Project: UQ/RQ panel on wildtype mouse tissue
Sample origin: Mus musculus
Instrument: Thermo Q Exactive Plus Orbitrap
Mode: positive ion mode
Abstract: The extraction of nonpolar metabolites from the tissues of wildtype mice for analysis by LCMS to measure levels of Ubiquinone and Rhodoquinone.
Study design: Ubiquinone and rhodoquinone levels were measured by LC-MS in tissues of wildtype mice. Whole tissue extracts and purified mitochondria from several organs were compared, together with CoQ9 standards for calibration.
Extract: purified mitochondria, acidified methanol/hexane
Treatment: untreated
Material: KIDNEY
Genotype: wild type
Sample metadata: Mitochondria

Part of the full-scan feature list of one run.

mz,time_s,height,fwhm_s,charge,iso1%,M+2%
602.520,420,7.9e4,7,-,-,-
898.741,421,4.9e4,5,-,-,-
788.635,424,4.4e4,26,-,-,-
871.706,425,1.1e5,14,-,-,-
628.604,425,8.0e4,26,1,39,-
823.760,426,1.2e5,10,-,-,-
614.484,426,4.0e4,57,-,-,-
937.701,427,4.9e4,25,-,-,-
786.608,428,4.5e4,33,-,-,-
824.771,428,4.0e4,10,-,-,-
843.690,429,9.0e4,12,1,51,22
938.695,429,3.8e4,18,-,-,-
872.711,429,3.8e4,13,-,-,-
912.691,429,3.6e4,14,1,79,35
911.687,432,5.1e4,10,-,-,-
804.573,432,4.3e4,8,-,-,-
608.616,434,3.7e4,6,-,-,-
654.607,435,5.9e4,32,-,-,-
610.186,435,4.1e4,38,-,-,-
795.500,435,3.6e4,34,-,-,-
773.551,436,1.1e5,106,-,-,-
957.788,436,3.8e4,15,1,68,37
952.846,437,4.5e4,7,1,67,-
652.633,438,4.1e4,14,-,-,-
682.635,439,7.5e4,32,-,-,-
670.625,439,6.0e4,32,-,-,-
794.493,440,6.7e4,29,-,-,-
914.823,441,8.4e4,10,1,68,-
810.567,441,7.7e4,19,-,-,-
935.735,441,5.6e4,12,1,65,-
604.612,441,4.7e4,62,1,39,-
612.611,441,1.3e5,54,1,46,-
919.767,442,8.1e4,7,1,63,-
910.732,442,1.0e5,10,-,-,-
909.730,444,1.4e5,10,-,-,-
884.722,444,7.1e4,12,1,55,-
911.723,444,5.3e4,10,1,41,28
879.619,445,5.1e4,14,-,-,-
869.725,445,6.1e4,4,-,-,-
639.611,446,1.1e5,33,-,-,-
883.715,446,1.1e5,11,-,-,-
841.727,447,6.5e4,9,-,-,-
836.770,449,6.9e4,9,1,61,-
610.577,449,1.4e5,43,1,44,-
664.625,449,7.1e4,31,-,-,-
804.561,449,4.8e4,26,1,65,-
879.602,451,6.0e4,6,-,-,-
694.634,451,5.8e4,31,-,-,-
636.599,451,5.0e4,31,-,-,-
880.634,451,4.2e4,4,-,-,-
683.641,451,3.7e4,28,-,-,-
648.630,452,7.8e4,25,1,46,-
768.553,452,5.0e4,41,-,-,-
652.630,452,4.0e4,16,1,46,-
686.391,452,4.1e4,6,-,-,-
774.556,452,3.9e4,33,-,-,-
965.728,455,6.1e4,19,1,65,53
949.767,457,1.3e5,8,1,54,27
926.759,457,5.1e4,15,1,42,-
610.599,457,4.8e4,14,-,-,-
603.531,459,1.6e5,14,-,-,-
604.522,460,4.9e4,13,1,42,-
884.781,461,3.7e4,16,-,-,-
809.605,461,4.0e4,59,-,-,-
761.597,463,4.0e4,52,1,45,-
786.608,464,3.9e4,13,1,59,-
879.636,465,1.1e5,20,1,73,-
658.511,465,3.8e4,145,-,-,-
820.615,465,5.6e4,82,1,49,-
686.395,465,5.4e4,33,1,45,-
836.603,465,5.2e4,81,-,-,-
788.636,465,4.8e4,16,-,-,-
818.611,465,3.6e4,74,-,-,-
900.743,466,5.9e4,25,-,-,-
817.476,466,4.1e4,14,-,-,-
852.797,468,8.3e4,14,-,-,-
804.572,468,4.1e4,10,-,-,-
939.714,469,4.1e4,27,-,-,-
873.724,470,6.5e4,16,-,-,-
913.704,476,4.0e4,18,1,69,-
893.697,480,5.6e4,21,-,-,-
610.612,481,6.2e4,10,1,42,-
817.453,481,5.1e4,16,-,-,-
642.514,481,4.2e4,41,-,-,-
774.555,481,3.8e4,11,-,-,-
746.578,481,4.1e4,17,-,-,-
788.491,481,4.8e4,3,-,-,-
808.588,482,8.2e4,2,1,50,-
610.615,482,5.8e4,1,-,-,-
794.491,483,5.5e4,26,-,-,-
809.618,484,3.7e4,4,-,-,-
921.756,485,7.8e4,2,-,-,-
896.740,485,5.8e4,4,-,-,-
869.706,485,4.0e4,17,-,-,-
895.747,486,7.3e4,1,-,-,-
817.476,486,3.7e4,2,-,-,-
610.630,487,6.7e4,7,-,-,-
788.490,487,5.7e4,4,1,32,-
650.645,487,4.0e4,44,-,-,-
869.713,488,3.6e4,2,-,-,-
788.514,489,5.0e4,2,1,33,-
911.745,489,9.1e4,14,-,-,-
921.775,489,6.5e4,5,-,-,-
937.757,489,6.1e4,14,1,63,-
817.452,489,4.4e4,5,-,-,-
916.839,489,7.6e4,13,1,65,-
922.798,489,4.7e4,1,-,-,-
922.788,490,5.0e4,7,-,-,-
809.595,490,3.8e4,8,-,-,-
890.818,491,1.2e5,13,1,65,-
895.765,491,1.1e5,12,1,69,-
642.516,491,3.7e4,4,-,-,-
817.452,492,4.2e4,5,-,-,-
912.749,492,5.4e4,11,-,-,-
809.620,492,4.0e4,2,-,-,-
919.710,493,3.8e4,2,-,-,-
788.490,493,5.4e4,5,-,-,-
686.393,493,4.3e4,12,1,30,-
922.769,493,3.7e4,2,-,-,-
921.751,495,5.2e4,2,-,-,-
788.514,495,4.9e4,2,-,-,-
681.486,495,9.2e4,115,-,-,-
809.620,495,4.4e4,1,-,-,-
623.511,495,3.7e4,5,-,-,-
869.754,495,6.0e4,9,-,-,-
865.807,496,3.9e4,11,-,-,-
885.731,496,4.4e4,14,1,80,46
870.759,496,4.1e4,7,-,-,-
820.621,496,5.1e4,2,-,-,-
817.477,496,3.7e4,3,-,-,-
864.800,496,6.4e4,11,-,-,-
896.760,496,5.3e4,1,-,-,-
794.514,497,4.6e4,2,-,-,-
610.630,498,7.8e4,8,-,-,-
895.749,498,7.5e4,2,-,-,-
820.611,498,5.5e4,6,1,51,-
922.733,500,3.7e4,4,-,-,-
829.554,500,4.1e4,51,-,-,-
610.615,500,6.2e4,2,-,-,-
623.516,500,3.8e4,3,-,-,-
896.724,501,4.8e4,11,-,-,-
686.395,501,4.7e4,4,-,-,-
746.583,501,3.6e4,3,-,-,-
809.486,502,5.0e4,19,-,-,-
631.638,502,4.1e4,4,-,-,-
834.598,503,7.4e4,6,-,-,-
919.713,504,4.3e4,14,-,-,-
869.719,504,4.0e4,2,-,-,-
805.563,504,3.7e4,30,-,-,-
820.619,504,5.3e4,3,-,-,-
626.666,505,3.7e4,15,-,-,-
802.466,505,3.6e4,28,-,-,-
610.615,505,6.2e4,1,1,48,-
834.627,506,7.5e4,2,-,-,-
817.450,506,5.1e4,11,-,-,-
809.486,506,4.9e4,3,-,-,-
922.728,506,3.8e4,15,-,-,-
879.604,506,3.8e4,7,-,-,-
920.698,506,3.6e4,58,-,-,-
794.489,507,5.9e4,17,-,-,-
820.613,507,5.6e4,3,-,-,-
905.860,507,4.4e4,1,-,-,-
610.614,508,6.1e4,1,-,-,-
758.574,508,3.7e4,99,-,-,-
686.393,508,5.7e4,13,-,-,-
869.707,508,3.7e4,12,-,-,-
953.790,508,4.1e4,2,-,-,-
796.519,508,3.8e4,1,-,-,-
930.852,509,1.4e5,12,-,-,-
623.514,510,4.7e4,17,-,-,-
685.212,511,3.9e4,157,-,-,-
951.784,512,1.3e5,13,1,70,33
600.471,512,4.9e4,191,-,-,-
817.475,512,3.6e4,2,-,-,-
746.581,512,3.8e4,3,-,-,-
931.856,512,9.8e4,11,1,61,-
834.601,514,5.9e4,2,-,-,-
897.730,514,4.1e4,7,-,-,-
834.628,514,6.7e4,3,-,-,-
631.621,514,4.7e4,12,-,-,-
817.475,516,3.6e4,1,-,-,-
794.514,516,4.1e4,2,-,-,-
753.517,516,3.8e4,29,-,-,-
679.485,516,3.8e4,117,-,-,-
967.760,516,4.0e4,14,-,-,-
836.606,516,4.6e4,8,-,-,-
614.489,517,4.2e4,162,-,-,-
834.602,518,6.3e4,4,-,-,-
796.527,518,5.1e4,71,-,-,-
730.423,518,4.6e4,13,-,-,-
773.429,518,4.4e4,17,-,-,-
631.621,518,3.7e4,4,-,-,-
642.513,518,4.0e4,90,-,-,-
911.806,519,8.4e4,14,-,-,-
906.852,519,7.6e4,21,-,-,-
897.727,520,4.3e4,1,-,-,-
814.509,520,3.7e4,9,-,-,-
686.390,520,3.9e4,2,-,-,-
631.637,522,4.5e4,11,-,-,-
638.609,522,3.8e4,8,-,-,-
817.450,523,4.4e4,7,-,-,-
817.451,524,4.1e4,2,-,-,-
901.753,524,7.2e4,18,-,-,-
819.601,524,4.3e4,96,-,-,-
817.474,524,4.3e4,6,-,-,-
794.512,525,3.8e4,10,-,-,-
615.575,526,6.2e4,1,-,-,-
884.783,527,1.3e5,14,-,-,-
814.536,527,3.8e4,3,1,34,-
817.449,527,4.0e4,1,-,-,-
880.833,527,3.8e4,14,-,-,-
920.700,529,3.9e4,22,-,-,-
941.728,529,3.9e4,18,-,-,-
922.730,529,3.9e4,15,-,-,-
885.796,529,4.3e4,13,-,-,-
817.449,530,3.9e4,3,-,-,-
746.583,530,3.9e4,17,-,-,-
808.483,532,1.2e5,46,1,47,-
794.486,533,3.8e4,1,-,-,-
640.592,534,6.3e4,61,-,-,-
808.458,534,1.2e5,3,-,-,-
642.376,534,3.6e4,1,-,-,-
809.464,535,6.4e4,2,-,-,-
669.624,535,6.6e4,53,-,-,-
835.623,535,5.1e4,2,-,-,-
794.512,535,4.2e4,29,-,-,-
809.490,537,6.0e4,1,-,-,-
809.465,537,6.7e4,3,-,-,-
897.733,537,6.0e4,43,-,-,-
623.514,537,5.7e4,25,-,-,-
686.403,537,4.6e4,2,-,-,-
817.475,537,3.7e4,3,-,-,-
746.586,538,3.7e4,5,-,-,-
610.613,539,6.8e4,30,-,-,-
668.621,539,1.4e5,55,-,-,-
696.652,539,1.2e5,45,-,-,-
638.613,539,6.9e4,9,-,-,-
666.636,539,6.4e4,20,-,-,-
879.624,539,4.1e4,4,-,-,-
808.486,541,1.4e5,14,1,43,-
697.655,541,6.0e4,19,-,-,-
638.617,542,5.6e4,16,-,-,-
730.560,542,3.6e4,8,-,-,-
679.484,542,3.7e4,18,-,-,-
805.565,543,3.9e4,11,-,-,-
746.579,543,3.8e4,2,-,-,-
919.711,543,4.6e4,19,-,-,-
879.616,543,4.4e4,8,-,-,-
817.475,543,4.3e4,7,-,-,-
923.767,543,4.2e4,22,-,-,-
869.706,543,4.1e4,25,1,60,-
610.632,544,7.3e4,1,-,-,-
830.559,544,4.0e4,35,-,-,-
610.616,544,7.1e4,5,-,-,-
635.463,546,3.9e4,146,-,-,-
809.490,546,6.9e4,2,-,-,-
610.632,548,6.7e4,2,-,-,-
610.616,548,7.1e4,3,-,-,-
893.454,550,3.8e4,23,-,-,-
610.632,550,7.2e4,2,-,-,-
820.614,550,5.9e4,41,-,-,-
746.586,550,4.0e4,5,-,-,-
808.486,551,1.4e5,8,-,-,-
817.451,552,3.9e4,1,-,-,-
730.425,552,3.9e4,13,-,-,-
774.561,552,3.8e4,15,-,-,-
610.632,553,8.2e4,2,-,-,-
920.698,553,3.8e4,21,-,-,-
834.494,554,7.6e4,29,-,-,-
610.616,554,7.6e4,5,-,-,-
631.637,554,5.2e4,38,-,-,-
817.449,554,4.2e4,3,-,-,-
879.609,554,3.8e4,3,1,83,-
604.524,554,3.7e4,17,-,-,-
923.779,554,3.6e4,3,-,-,-
753.518,554,3.7e4,33,-,-,-
918.859,555,3.8e4,17,-,-,-
809.490,556,6.8e4,7,-,-,-
773.555,556,5.6e4,29,-,-,-
805.565,557,3.9e4,20,-,-,-
809.464,557,7.2e4,2,-,-,-
923.769,557,3.7e4,2,-,-,-
623.502,557,4.3e4,1,-,-,-
808.486,558,1.4e5,6,-,-,-
642.372,558,5.1e4,51,-,-,-
834.497,559,7.8e4,6,-,-,-
809.490,559,6.8e4,3,-,-,-
809.465,559,6.9e4,1,-,-,-
610.632,560,7.7e4,6,1,40,-
610.618,562,7.1e4,1,-,-,-
869.705,562,4.4e4,31,1,45,-
898.760,562,4.1e4,19,-,-,-
920.698,562,3.8e4,11,-,-,-
809.464,562,6.5e4,2,-,-,-
623.515,562,4.9e4,7,-,-,-
638.616,564,3.7e4,6,-,-,-
809.463,564,6.5e4,1,-,-,-
898.764,564,3.7e4,8,-,-,-
817.448,565,3.7e4,4,-,-,-
921.726,565,5.9e4,33,1,73,-
897.733,565,5.3e4,17,-,-,-
730.423,565,4.0e4,25,-,-,-
762.484,565,3.6e4,2,-,-,-
623.509,566,5.2e4,2,-,-,-
893.702,566,3.7e4,2,-,-,-
638.618,567,3.9e4,6,-,-,-
809.489,567,6.6e4,5,-,-,-
610.632,567,7.7e4,15,-,-,-
921.725,567,5.0e4,16,-,-,-
623.515,568,4.5e4,2,1,39,-
762.484,570,3.8e4,1,-,-,-
623.515,570,4.6e4,3,-,-,-
893.700,572,5.6e4,65,-,-,-
746.585,572,3.9e4,22,-,-,-
613.616,572,4.5e4,41,-,-,-
762.506,572,3.7e4,2,-,-,-
879.611,572,3.6e4,2,-,-,-
773.436,573,4.4e4,5,-,-,-
809.489,573,6.5e4,3,-,-,-
635.464,573,3.8e4,21,-,-,-
805.565,574,4.1e4,12,-,-,-
906.857,574,3.9e4,19,1,51,-
809.464,574,6.3e4,1,-,-,-
817.473,574,3.8e4,6,-,-,-
638.619,574,3.7e4,3,-,-,-
762.506,575,3.9e4,2,-,-,-
809.463,578,7.4e4,1,-,-,-
817.473,578,3.8e4,5,-,-,-
631.638,579,3.9e4,1,-,-,-
686.402,579,3.9e4,2,-,-,-
666.633,579,3.6e4,14,-,-,-
773.436,579,3.7e4,4,-,-,-
919.709,579,4.3e4,22,-,-,-
611.635,581,3.7e4,1,-,-,-
601.443,581,3.8e4,6,2,70,-
638.618,581,3.6e4,2,-,-,-
615.579,581,1.3e5,52,1,42,-
688.522,581,5.5e4,251,-,-,-
625.309,581,3.8e4,1,-,-,-
892.444,581,3.7e4,2,-,-,-
879.398,581,9.2e4,1,1,76,54
604.351,581,7.8e4,1,1,22,-
648.373,581,6.9e4,1,-,-,-
906.403,581,6.6e4,1,1,57,-
645.484,581,4.5e4,4,-,-,-
692.403,581,6.1e4,1,-,-,-
842.597,581,5.2e4,1,-,-,-
694.417,581,4.4e4,2,-,-,-
805.570,582,1.2e5,3,-,-,-
882.416,582,6.7e4,1,-,-,-
744.487,582,6.1e4,1,-,-,-
857.582,582,5.2e4,3,-,-,-
650.399,582,4.7e4,1,1,50,-
905.400,582,7.3e4,1,-,-,-
854.579,582,7.3e4,2,1,53,-
872.540,582,6.8e4,1,-,-,-
673.339,582,4.6e4,1,-,-,-
689.502,582,4.5e4,1,-,-,-
657.365,582,1.1e5,2,1,37,-
856.580,582,1.0e5,3,-,-,-
701.395,582,9.2e4,1,1,39,-
858.589,582,6.8e4,1,-,-,-
985.629,582,6.4e4,1,1,89,-
852.429,582,8.4e4,1,-,-,-
629.313,582,7.0e4,1,-,-,-
779.572,582,1.3e5,1,-,-,-
790.234,582,1.2e5,3,-,-,-
864.636,582,5.6e4,2,-,-,-
974.757,582,5.5e4,1,-,-,-
913.740,582,4.9e4,1,-,-,-
764.749,582,1.5e5,1,-,-,-
790.295,582,9.5e4,1,-,-,-
858.594,582,7.3e4,6,-,-,-
620.431,582,5.2e4,1,-,-,-
625.399,582,3.9e4,3,-,-,-
790.942,582,3.8e4,1,-,-,-
980.367,582,1.3e5,2,-,-,-
704.589,582,1.1e5,0,-,-,-
824.599,582,7.2e4,3,-,-,-
976.770,582,6.8e4,2,1,70,-
884.744,582,6.5e4,1,-,-,-
808.996,582,5.8e4,1,-,-,-
862.628,582,5.4e4,2,-,-,-
669.416,582,4.1e4,2,-,-,-
726.524,582,3.9e4,1,-,-,-
912.743,583,9.1e4,3,-,-,-
925.768,583,7.6e4,1,-,-,-
686.403,583,4.7e4,2,-,-,-
804.022,583,1.2e5,1,-,-,-
810.996,583,7.7e4,1,-,-,-
952.770,583,6.4e4,3,-,-,-
771.979,583,6.4e4,2,-,-,-
718.552,583,5.2e4,1,-,-,-
889.414,583,1.2e5,2,-,-,-
981.380,583,1.0e5,1,-,-,-
817.012,583,9.9e4,1,-,-,-
922.927,583,6.5e4,2,-,-,-
922.725,583,5.1e4,5,-,-,-
924.745,583,1.6e5,5,1,55,-
836.467,583,1.1e5,1,-,-,-
